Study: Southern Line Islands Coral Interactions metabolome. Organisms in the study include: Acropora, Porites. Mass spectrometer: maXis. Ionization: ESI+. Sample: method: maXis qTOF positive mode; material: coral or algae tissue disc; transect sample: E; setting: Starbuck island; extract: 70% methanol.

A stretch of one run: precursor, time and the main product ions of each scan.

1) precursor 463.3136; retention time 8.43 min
```
351.176 100%
461.354 79%
461.324 77%
333.169 73%
373.348 55%
443.352 46%
212.827 43%
159.118 42%
461.277 42%
332.969 41%
111.081 40%
176.154 40%
219.177 40%
417.280 40%
260.195 39%
341.220 38%
375.146 38%
389.329 38%
289.218 37%
263.183 36%
165.068 35%
300.057 35%
125.092 35%
212.093 35%
241.094 35%
281.084 35%
356.269 35%
145.041 34%
```

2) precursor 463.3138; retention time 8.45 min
```
461.326 100%
351.174 78%
461.354 68%
401.299 64%
461.268 55%
461.391 48%
461.335 41%
123.084 39%
370.266 36%
248.170 33%
444.356 32%
267.078 30%
373.340 30%
435.751 30%
179.068 29%
239.040 29%
351.048 29%
352.177 29%
377.200 29%
403.262 29%
163.148 28%
333.282 28%
375.212 28%
109.102 28%
132.989 27%
137.131 27%
151.075 27%
461.202 27%
```

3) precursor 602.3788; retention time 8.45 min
```
542.343 100%
292.154 95%
293.156 42%
221.150 35%
285.173 33%
543.343 33%
246.146 33%
274.144 32%
250.177 29%
209.127 27%
482.324 26%
252.130 24%
430.220 24%
491.236 24%
600.440 24%
228.139 23%
532.553 21%
121.076 21%
366.230 20%
426.248 20%
157.101 19%
177.130 19%
247.154 19%
315.161 19%
377.265 19%
265.143 18%
199.156 18%
319.244 18%
```

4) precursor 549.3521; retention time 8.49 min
```
489.321 100%
437.214 99%
225.076 57%
377.195 56%
547.381 49%
434.249 42%
490.327 39%
546.387 38%
378.225 34%
313.206 30%
379.233 28%
265.071 27%
295.193 27%
304.154 25%
322.166 25%
547.338 25%
332.216 24%
491.318 23%
546.353 23%
189.056 21%
161.077 21%
226.078 21%
419.195 21%
276.159 20%
546.561 19%
237.112 18%
275.163 18%
380.245 18%
```

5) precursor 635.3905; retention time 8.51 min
```
633.410 100%
463.228 78%
575.352 60%
251.094 50%
632.414 49%
524.251 48%
573.448 46%
301.209 41%
523.263 41%
516.330 39%
240.927 37%
254.007 37%
633.468 36%
576.324 34%
150.137 32%
360.224 32%
603.873 32%
179.101 32%
195.113 32%
296.201 32%
505.284 32%
585.478 31%
251.138 30%
262.141 30%
565.246 30%
315.238 30%
226.949 29%
235.081 29%
```

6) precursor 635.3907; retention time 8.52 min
```
575.362 100%
632.409 96%
226.951 89%
249.186 64%
403.203 60%
199.171 54%
79.911 52%
383.730 51%
577.357 51%
115.077 50%
505.240 50%
523.264 49%
152.080 48%
633.434 48%
109.098 47%
218.132 46%
396.200 46%
301.794 44%
123.040 42%
358.165 42%
576.357 42%
409.128 41%
497.122 41%
559.437 41%
580.294 41%
221.168 40%
291.127 40%
411.127 40%
```

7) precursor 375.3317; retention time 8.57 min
```
375.328 100%
359.251 52%
113.062 36%
187.113 34%
178.093 34%
117.067 31%
172.104 31%
320.052 29%
121.061 29%
203.109 29%
263.125 29%
133.099 28%
305.161 28%
273.146 27%
162.016 26%
181.096 26%
211.143 26%
165.022 25%
184.974 25%
205.981 25%
318.161 25%
171.038 24%
203.010 24%
317.164 24%
241.125 23%
104.011 21%
199.025 21%
107.084 21%
```

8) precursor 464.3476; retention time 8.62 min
```
250.142 100%
278.138 59%
190.124 52%
236.161 48%
237.173 39%
306.204 36%
95.050 35%
149.096 35%
180.108 34%
403.304 33%
323.683 32%
337.159 32%
133.101 32%
211.143 32%
109.102 31%
140.138 30%
203.182 30%
232.135 30%
143.020 29%
201.105 29%
207.102 29%
268.175 29%
181.117 28%
66.970 28%
319.240 28%
421.286 27%
177.087 26%
412.288 26%
```

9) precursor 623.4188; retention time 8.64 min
```
561.247 100%
621.416 95%
226.946 74%
621.275 66%
605.406 40%
321.146 39%
182.123 38%
563.349 38%
277.190 38%
621.361 37%
563.262 36%
123.037 35%
393.290 35%
567.349 35%
620.922 34%
554.317 34%
559.437 33%
225.104 32%
566.375 32%
339.355 31%
210.123 30%
302.140 30%
357.010 30%
531.364 30%
207.119 30%
337.115 30%
504.202 30%
277.147 29%
```

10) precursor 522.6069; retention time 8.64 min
```
264.159 100%
235.096 91%
236.130 91%
209.135 82%
120.086 81%
190.122 79%
234.109 78%
179.103 76%
192.149 76%
136.082 73%
233.166 73%
519.300 70%
164.930 69%
139.075 67%
234.160 67%
497.246 67%
519.040 67%
140.957 66%
223.167 66%
239.123 66%
332.265 66%
123.116 64%
237.110 64%
242.279 64%
333.202 64%
385.013 64%
165.091 63%
194.086 63%
```

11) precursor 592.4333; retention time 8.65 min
```
322.160 100%
351.178 91%
480.266 52%
590.263 47%
172.117 44%
286.144 44%
335.181 44%
475.320 44%
589.393 44%
167.138 43%
190.084 43%
291.215 43%
226.114 42%
379.278 42%
263.160 41%
347.191 41%
434.287 41%
589.442 41%
192.095 40%
192.189 40%
203.032 40%
258.074 40%
280.151 40%
307.155 40%
387.333 40%
224.125 39%
245.113 39%
337.049 39%
```

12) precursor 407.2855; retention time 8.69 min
```
295.154 100%
193.086 59%
183.026 49%
405.242 48%
165.085 34%
216.135 31%
297.051 30%
233.111 28%
349.223 28%
319.265 27%
317.199 25%
339.227 24%
251.132 24%
181.075 23%
297.813 23%
351.163 23%
363.283 23%
123.081 22%
279.215 22%
333.242 22%
337.104 22%
359.230 22%
221.111 21%
349.182 21%
209.089 21%
228.178 21%
347.206 21%
382.245 21%
```

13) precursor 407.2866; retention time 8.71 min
```
405.240 100%
137.134 80%
277.144 78%
130.074 59%
137.101 59%
347.295 55%
183.022 53%
127.146 52%
149.066 52%
390.229 50%
295.147 48%
320.187 48%
333.162 48%
323.221 47%
151.107 46%
182.960 46%
249.180 46%
202.097 45%
178.890 44%
341.184 44%
399.292 44%
123.042 43%
298.346 43%
405.297 43%
135.079 42%
137.024 42%
347.254 42%
387.278 42%
```

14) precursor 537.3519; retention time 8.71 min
```
213.077 100%
535.328 93%
109.102 56%
535.270 53%
211.056 52%
191.111 50%
477.321 47%
177.127 45%
263.126 45%
207.148 40%
139.075 39%
285.133 38%
309.126 38%
307.111 36%
208.137 34%
478.336 34%
535.230 34%
139.115 33%
230.142 33%
204.139 33%
276.122 32%
96.095 31%
176.149 31%
196.188 31%
193.122 31%
254.137 31%
271.340 30%
110.062 29%
```

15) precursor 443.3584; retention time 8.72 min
```
441.354 100%
332.084 16%
169.158 16%
327.940 15%
141.056 15%
124.113 14%
315.189 14%
330.146 14%
307.135 14%
389.233 14%
441.262 13%
383.254 13%
303.220 13%
121.102 12%
119.087 12%
316.923 12%
324.934 12%
399.284 12%
111.079 11%
201.103 11%
109.102 11%
389.136 11%
341.986 10%
369.286 10%
429.298 10%
269.145 10%
441.294 10%
377.200 10%
```

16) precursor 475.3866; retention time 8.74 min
```
473.399 100%
473.326 40%
139.098 32%
419.278 29%
363.268 28%
389.333 27%
321.238 26%
473.259 26%
163.079 25%
333.180 25%
158.962 24%
133.104 24%
428.234 24%
429.277 24%
154.124 23%
137.094 22%
291.228 22%
295.140 22%
335.185 22%
237.152 22%
331.265 22%
416.280 22%
417.284 22%
221.085 21%
251.122 21%
418.305 21%
172.117 20%
176.154 20%
```

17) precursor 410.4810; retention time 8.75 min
```
123.081 100%
109.103 86%
341.175 81%
265.104 72%
325.167 68%
125.068 66%
214.251 59%
124.999 58%
337.184 58%
354.213 58%
147.117 56%
197.006 56%
216.987 55%
321.212 55%
191.180 54%
215.252 54%
286.300 53%
358.357 53%
165.093 52%
194.092 52%
264.994 52%
279.159 52%
137.134 49%
175.133 49%
195.099 49%
198.969 49%
234.227 49%
278.202 49%
```

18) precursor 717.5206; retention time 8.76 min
```
186.124 100%
715.439 71%
215.147 67%
273.187 57%
206.138 56%
302.206 52%
271.186 48%
714.586 48%
390.244 39%
233.178 37%
331.221 35%
346.880 34%
431.345 34%
225.131 32%
453.286 32%
216.141 30%
244.168 30%
362.949 30%
349.260 30%
538.610 30%
673.444 30%
137.103 29%
349.163 29%
377.354 29%
476.327 29%
715.529 29%
131.079 28%
168.106 28%
```

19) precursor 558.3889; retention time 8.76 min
```
220.938 100%
556.422 92%
251.118 86%
471.418 84%
446.245 83%
554.542 80%
447.263 79%
501.404 75%
556.714 72%
554.350 70%
332.889 68%
143.919 66%
179.183 66%
363.989 64%
556.860 63%
415.360 61%
193.078 59%
276.922 59%
429.343 59%
497.210 59%
525.357 59%
289.075 58%
350.272 58%
179.071 55%
305.230 55%
429.269 55%
204.108 54%
282.886 53%
```

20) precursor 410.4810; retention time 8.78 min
```
186.219 100%
293.781 72%
193.048 71%
335.223 68%
133.101 67%
137.131 67%
187.229 67%
130.160 63%
245.206 62%
279.198 62%
184.070 60%
212.226 59%
137.094 58%
139.108 58%
350.186 58%
166.061 56%
251.100 56%
373.244 56%
140.114 55%
162.962 55%
341.128 55%
352.219 55%
140.956 54%
147.107 54%
251.176 54%
300.088 53%
308.287 53%
373.059 51%
```

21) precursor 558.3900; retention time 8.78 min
```
513.427 100%
220.940 98%
446.254 90%
502.389 82%
556.469 64%
555.346 62%
429.347 61%
417.121 56%
448.320 56%
505.387 56%
348.141 54%
447.187 54%
151.109 51%
249.105 51%
274.137 51%
422.868 51%
448.278 51%
123.114 48%
134.021 48%
288.936 48%
307.107 48%
320.158 47%
386.248 47%
387.203 47%
499.421 47%
181.123 46%
277.167 46%
299.151 46%
```

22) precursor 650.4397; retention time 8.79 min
```
590.398 100%
648.479 84%
281.174 73%
239.102 72%
591.416 72%
568.417 65%
569.407 65%
171.103 60%
603.398 56%
427.180 55%
541.394 55%
151.146 53%
310.163 53%
339.175 52%
423.212 52%
424.900 52%
225.074 51%
457.418 51%
326.144 49%
538.309 49%
220.141 48%
237.108 48%
243.942 47%
509.413 47%
584.375 47%
264.100 45%
426.251 45%
574.406 45%
```

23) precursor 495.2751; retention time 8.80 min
```
177.164 100%
226.950 96%
493.270 81%
150.142 80%
221.114 71%
140.961 69%
220.934 69%
229.108 69%
213.126 68%
493.312 67%
299.213 64%
493.219 64%
366.297 63%
423.126 63%
295.291 61%
367.160 61%
432.321 60%
211.128 59%
308.196 59%
439.285 59%
128.115 57%
251.062 57%
262.183 57%
281.147 57%
344.326 57%
441.356 57%
147.080 56%
163.148 56%
```

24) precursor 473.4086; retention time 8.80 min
```
361.154 100%
417.219 59%
123.081 46%
166.924 46%
407.217 44%
149.098 43%
264.047 42%
343.227 40%
137.135 39%
263.130 39%
414.300 39%
133.085 37%
116.058 36%
151.073 36%
243.073 34%
263.168 34%
358.221 34%
453.260 34%
471.345 34%
110.104 33%
200.998 33%
221.209 33%
243.104 33%
249.083 33%
275.166 33%
305.092 33%
307.121 33%
367.090 32%
```

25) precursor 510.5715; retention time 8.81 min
```
510.564 100%
508.544 53%
492.552 37%
508.331 32%
282.310 26%
379.282 19%
493.547 19%
395.360 18%
167.107 17%
235.142 17%
251.119 17%
254.283 16%
259.101 16%
211.065 16%
227.145 16%
266.938 16%
373.236 16%
391.909 16%
109.104 15%
256.130 15%
321.174 15%
376.245 15%
454.923 15%
165.121 14%
217.110 14%
415.298 14%
193.056 14%
193.194 14%
```

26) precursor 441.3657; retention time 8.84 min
```
352.149 100%
393.223 92%
123.121 88%
121.098 80%
286.186 80%
249.259 78%
179.072 77%
155.070 75%
345.207 75%
211.207 72%
439.357 70%
123.082 68%
184.065 68%
439.161 68%
99.082 67%
137.137 67%
257.183 67%
129.093 65%
136.124 65%
345.244 65%
380.283 65%
180.075 63%
225.089 63%
151.151 62%
178.960 62%
212.107 62%
331.232 62%
363.333 62%
```

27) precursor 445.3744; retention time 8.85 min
```
443.351 100%
279.118 83%
329.211 68%
107.049 67%
121.067 63%
193.092 61%
235.133 57%
251.114 55%
123.119 54%
107.965 52%
275.119 52%
403.308 51%
333.217 48%
333.290 48%
385.307 48%
120.097 47%
299.210 47%
139.075 46%
173.081 45%
401.292 45%
120.984 44%
361.200 44%
398.120 44%
407.299 44%
112.049 41%
161.093 41%
243.011 41%
265.147 41%
```

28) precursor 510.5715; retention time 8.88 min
```
508.327 100%
492.553 90%
445.376 86%
508.554 84%
254.285 83%
134.109 73%
220.925 69%
133.065 60%
295.257 59%
450.255 59%
507.341 59%
493.242 58%
123.117 57%
327.235 57%
244.133 55%
323.258 55%
132.098 54%
294.259 54%
211.065 53%
373.156 53%
190.095 52%
248.126 52%
395.282 52%
433.225 52%
468.265 52%
508.453 52%
399.169 51%
453.300 51%
```

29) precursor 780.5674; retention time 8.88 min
```
184.072 100%
780.569 42%
778.449 34%
445.363 33%
185.075 29%
666.450 25%
449.363 23%
215.106 22%
291.225 20%
399.193 20%
323.147 20%
443.354 19%
646.850 19%
743.609 19%
168.076 18%
440.309 18%
130.065 18%
446.385 18%
778.405 18%
475.346 17%
715.469 17%
258.266 17%
607.425 17%
211.109 17%
524.250 17%
435.307 16%
466.866 16%
430.908 16%
```

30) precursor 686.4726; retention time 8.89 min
```
445.361 100%
377.195 99%
683.405 91%
429.257 78%
295.182 76%
683.478 75%
157.126 72%
186.123 71%
367.209 70%
230.118 67%
293.130 67%
306.212 66%
549.355 66%
215.144 65%
583.227 65%
216.132 63%
227.130 62%
549.259 62%
571.715 62%
99.046 61%
132.100 61%
399.201 61%
159.138 59%
557.326 58%
460.963 57%
118.090 56%
367.133 56%
446.372 56%
```

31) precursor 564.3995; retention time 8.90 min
```
504.366 100%
482.383 68%
392.242 63%
561.361 50%
226.952 42%
370.255 42%
505.369 34%
278.149 33%
561.450 33%
562.353 33%
321.114 32%
369.176 30%
334.210 29%
427.317 27%
461.819 27%
151.117 27%
195.100 27%
393.267 27%
175.107 26%
342.966 26%
212.163 25%
297.148 25%
309.169 25%
328.348 25%
163.150 25%
189.089 25%
258.137 25%
561.492 25%
```

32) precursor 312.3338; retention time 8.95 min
```
206.126 100%
184.213 82%
111.041 81%
169.016 81%
129.090 71%
110.106 68%
310.317 65%
111.113 61%
155.042 61%
198.032 60%
164.919 58%
169.096 58%
267.169 58%
142.124 56%
174.991 56%
213.155 56%
268.299 55%
239.059 47%
173.001 40%
300.036 40%
137.085 34%
297.199 19%
```

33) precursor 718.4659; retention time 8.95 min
```
226.953 100%
658.508 79%
658.436 78%
277.170 71%
656.387 67%
662.396 66%
716.421 60%
296.122 59%
463.306 59%
319.237 58%
715.453 58%
448.384 57%
201.133 54%
650.417 54%
403.311 53%
657.410 52%
429.277 47%
133.087 46%
137.099 46%
547.873 46%
299.175 45%
380.240 45%
521.302 45%
558.274 45%
363.222 44%
407.281 44%
697.144 44%
285.096 43%
```

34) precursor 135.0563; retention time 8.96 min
```
121.088 100%
106.065 82%
120.079 65%
122.090 34%
```

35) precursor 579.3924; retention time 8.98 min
```
577.376 100%
311.170 45%
237.146 40%
220.946 39%
576.450 37%
296.945 36%
523.316 36%
275.104 35%
123.084 34%
153.049 34%
446.254 33%
279.196 33%
307.156 33%
405.228 33%
410.385 33%
577.312 33%
233.223 32%
333.082 32%
577.483 32%
183.105 31%
489.496 31%
429.182 30%
448.228 30%
242.921 30%
277.247 30%
295.076 30%
465.263 30%
491.387 30%
```

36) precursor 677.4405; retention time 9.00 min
```
675.276 100%
295.152 89%
431.358 85%
505.271 83%
226.947 73%
642.665 73%
261.106 69%
470.973 69%
123.086 68%
155.077 64%
360.289 63%
577.366 61%
183.102 60%
194.144 60%
177.088 58%
487.433 57%
523.726 57%
265.247 56%
387.211 56%
526.366 56%
186.112 54%
249.143 54%
293.710 54%
207.139 52%
609.417 52%
165.175 51%
233.065 51%
387.145 51%
```

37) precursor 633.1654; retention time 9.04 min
```
266.141 100%
226.951 96%
293.169 83%
248.128 78%
223.063 62%
267.140 59%
631.273 59%
572.404 50%
308.153 47%
631.393 43%
428.317 43%
630.276 40%
583.470 38%
320.237 36%
235.099 35%
460.264 35%
305.136 34%
343.234 34%
226.075 32%
229.078 32%
233.185 32%
630.482 32%
158.966 32%
161.125 32%
260.160 32%
261.126 32%
147.061 31%
337.206 31%
```

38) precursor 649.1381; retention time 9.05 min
```
283.117 100%
646.423 100%
646.509 91%
647.370 72%
645.504 55%
241.103 52%
647.433 52%
297.247 47%
288.132 45%
135.007 44%
168.034 44%
225.108 44%
226.951 43%
293.178 42%
461.275 42%
473.408 42%
129.904 41%
243.132 41%
87.081 40%
645.555 40%
647.498 40%
207.136 39%
237.139 39%
292.200 39%
109.102 38%
579.431 38%
247.108 37%
361.271 37%
```

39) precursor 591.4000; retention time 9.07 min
```
479.258 100%
589.456 100%
480.264 57%
313.192 50%
315.203 49%
533.387 49%
261.072 47%
224.164 44%
334.194 44%
353.255 44%
301.213 43%
403.655 43%
318.672 43%
307.226 42%
133.099 40%
317.277 40%
408.291 40%
194.128 39%
349.137 39%
409.280 39%
123.112 38%
277.147 38%
339.157 38%
503.385 38%
266.136 37%
290.207 37%
291.225 37%
322.202 37%
```

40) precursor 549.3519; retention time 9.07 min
```
183.066 100%
377.190 79%
546.372 67%
165.054 66%
547.381 63%
437.217 55%
546.431 50%
507.401 35%
376.194 35%
489.317 31%
248.066 31%
438.214 30%
526.366 29%
166.056 29%
319.194 29%
140.081 28%
184.187 28%
237.093 28%
111.052 27%
259.175 27%
221.123 26%
227.145 26%
316.101 26%
350.209 26%
269.027 26%
378.222 26%
217.163 25%
227.085 25%
```

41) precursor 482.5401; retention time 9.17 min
```
254.282 100%
480.327 80%
480.509 67%
197.083 63%
133.062 62%
155.061 62%
464.525 54%
420.330 50%
282.309 50%
179.071 47%
479.289 42%
419.313 39%
367.216 37%
411.171 37%
153.055 37%
126.067 34%
255.281 34%
137.094 33%
163.115 33%
268.260 33%
427.308 33%
170.167 32%
173.074 32%
189.064 32%
223.092 32%
420.294 32%
465.529 32%
161.062 32%
```

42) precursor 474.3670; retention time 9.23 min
```
153.055 100%
365.192 99%
362.227 87%
171.065 84%
305.130 37%
417.293 36%
361.194 35%
305.175 25%
116.052 20%
154.059 20%
125.060 18%
363.227 17%
250.106 15%
135.046 13%
366.196 12%
253.067 11%
193.048 11%
306.132 11%
360.212 9%
418.292 9%
97.032 9%
249.072 8%
284.854 8%
363.194 8%
281.097 8%
361.950 8%
447.284 7%
291.962 7%
```

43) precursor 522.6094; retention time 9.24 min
```
519.392 100%
350.209 88%
350.820 82%
151.083 74%
289.261 71%
310.103 71%
183.798 69%
251.166 69%
237.145 68%
516.467 68%
519.824 68%
182.166 65%
151.146 64%
520.384 64%
461.231 62%
247.142 61%
351.189 61%
363.324 61%
418.268 61%
491.232 61%
116.076 60%
151.119 60%
414.276 60%
137.096 58%
203.176 58%
233.190 58%
301.136 58%
243.209 57%
```

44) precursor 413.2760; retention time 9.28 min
```
301.139 100%
189.013 69%
109.101 60%
111.119 50%
107.086 43%
171.002 40%
161.090 34%
180.986 29%
152.154 27%
160.084 27%
172.009 27%
224.239 27%
110.108 25%
210.120 25%
185.030 25%
399.256 25%
302.141 24%
321.117 24%
112.118 23%
213.245 23%
317.210 23%
345.221 23%
410.461 23%
151.139 22%
180.069 22%
181.134 22%
95.095 22%
106.071 22%
```

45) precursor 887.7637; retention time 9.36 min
```
266.138 100%
248.129 55%
378.264 31%
267.142 28%
249.132 17%
379.264 10%
```

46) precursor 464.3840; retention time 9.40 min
```
176.105 100%
222.112 54%
194.120 53%
167.107 44%
223.115 42%
148.111 36%
149.096 36%
137.134 24%
121.100 22%
204.103 21%
462.311 19%
242.286 17%
264.065 17%
362.927 17%
123.095 17%
109.108 15%
125.060 15%
177.111 15%
319.218 15%
186.088 15%
200.156 15%
461.797 15%
103.910 14%
140.077 14%
280.091 14%
195.120 14%
211.133 14%
111.115 14%
```

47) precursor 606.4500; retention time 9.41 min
```
276.161 100%
434.289 99%
606.442 87%
258.147 77%
336.183 65%
277.163 62%
322.164 49%
494.297 41%
435.294 38%
337.187 35%
604.409 34%
391.255 32%
603.463 31%
603.515 31%
235.133 31%
604.465 31%
236.135 29%
520.665 25%
382.183 25%
436.292 25%
364.176 23%
323.167 22%
124.995 22%
220.248 22%
177.085 21%
345.321 21%
604.526 21%
338.143 20%
```

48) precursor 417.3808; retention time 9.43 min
```
417.387 100%
415.355 74%
125.960 55%
249.146 55%
415.281 55%
135.114 52%
174.147 52%
179.184 52%
193.079 52%
175.149 51%
347.184 51%
247.171 50%
311.213 48%
147.194 47%
173.127 45%
189.133 45%
178.907 43%
237.109 43%
279.229 43%
165.088 41%
171.067 41%
331.269 41%
116.051 40%
121.105 40%
205.131 40%
241.159 40%
281.910 40%
319.198 40%
```

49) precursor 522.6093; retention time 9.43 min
```
520.445 100%
165.088 72%
519.422 64%
113.013 56%
270.311 55%
268.293 54%
285.134 54%
520.979 54%
157.066 53%
427.515 53%
455.298 53%
291.117 52%
459.260 52%
459.422 52%
179.181 51%
464.512 50%
418.302 49%
463.231 48%
107.970 47%
307.184 47%
392.280 47%
392.403 46%
429.315 46%
519.341 46%
433.315 45%
169.122 44%
195.069 44%
235.121 44%
```

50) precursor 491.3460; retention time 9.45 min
```
379.211 100%
489.315 50%
489.280 48%
489.346 39%
375.235 36%
489.424 32%
489.389 30%
251.101 25%
195.066 24%
488.365 24%
272.154 23%
279.189 23%
203.106 22%
153.051 22%
266.006 22%
431.341 22%
137.134 21%
301.158 21%
419.323 21%
459.413 21%
121.098 21%
220.938 21%
417.853 21%
312.889 20%
361.321 20%
363.279 20%
388.269 20%
155.104 20%
```

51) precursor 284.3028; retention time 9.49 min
```
266.284 100%
238.248 40%
140.147 34%
224.143 32%
95.087 27%
96.084 22%
98.100 22%
182.192 21%
142.160 19%
155.161 19%
97.100 19%
121.098 19%
158.995 18%
267.287 18%
126.129 17%
99.097 17%
109.062 17%
137.096 17%
144.141 17%
196.205 17%
109.099 16%
110.106 16%
252.269 16%
177.082 16%
166.163 16%
184.108 16%
282.220 15%
224.239 15%
```
